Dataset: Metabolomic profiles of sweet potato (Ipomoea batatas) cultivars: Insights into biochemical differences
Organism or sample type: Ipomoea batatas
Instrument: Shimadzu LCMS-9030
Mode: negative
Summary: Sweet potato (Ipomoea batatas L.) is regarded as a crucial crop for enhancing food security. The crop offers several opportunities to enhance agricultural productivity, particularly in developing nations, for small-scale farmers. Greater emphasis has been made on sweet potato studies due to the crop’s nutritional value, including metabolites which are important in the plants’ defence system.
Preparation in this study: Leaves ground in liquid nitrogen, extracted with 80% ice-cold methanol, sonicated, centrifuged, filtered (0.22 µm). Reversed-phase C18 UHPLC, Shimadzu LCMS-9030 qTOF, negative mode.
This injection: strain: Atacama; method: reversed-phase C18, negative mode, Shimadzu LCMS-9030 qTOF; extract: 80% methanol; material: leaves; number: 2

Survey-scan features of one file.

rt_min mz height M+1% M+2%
3.80 517.2969 1.2e3 - -
3.81 516.6146 3.3e3 - -
3.81 516.5029 2.6e3 90 -
3.81 516.8741 1.7e3 - -
3.81 178.9964 1.4e3 - -
3.81 512.6977 1.4e3 - -
3.81 518.2139 1.4e3 - -
3.81 709.1821 1.1e3 - -
3.81 738.1706 2.3e3 - -
3.81 517.6731 2.0e3 49 -
3.81 903.2373 2.0e3 56 -
3.81 367.0133 1.4e3 - -
3.81 518.6468 1.3e3 - -
3.81 517.4824 1.2e3 - -
3.81 387.1092 1.1e3 - -
3.81 518.1811 1.1e3 - -
3.81 395.1496 3.6e3 22 -
3.81 516.7738 3.3e3 - -
3.81 517.7309 2.2e3 49 -
3.81 883.1434 1.7e3 48 -
3.81 628.1142 1.6e3 - -
3.82 515.8852 3.8e3 - -
3.82 515.8352 3.6e3 - -
3.82 135.0448 3.4e3 - -
3.82 515.8612 3.0e3 - -
3.82 516.4213 2.0e3 - -
3.82 900.1264 1.9e3 34 -
3.82 516.4450 1.6e3 - -
3.82 565.2509 1.5e3 - -
3.82 512.6108 1.4e3 - -
3.82 911.2786 1.0e3 - -
3.82 518.7025 9.9e2 - -
3.82 516.5872 3.5e3 68 -
3.82 615.0456 3.2e3 46 18
3.82 821.1989 2.4e3 - -
3.82 512.7613 1.5e3 - -
3.82 518.6105 1.4e3 - -
3.82 484.0105 1.2e3 - -
3.82 513.0487 1.0e3 - -
3.82 797.1826 9.8e2 - -
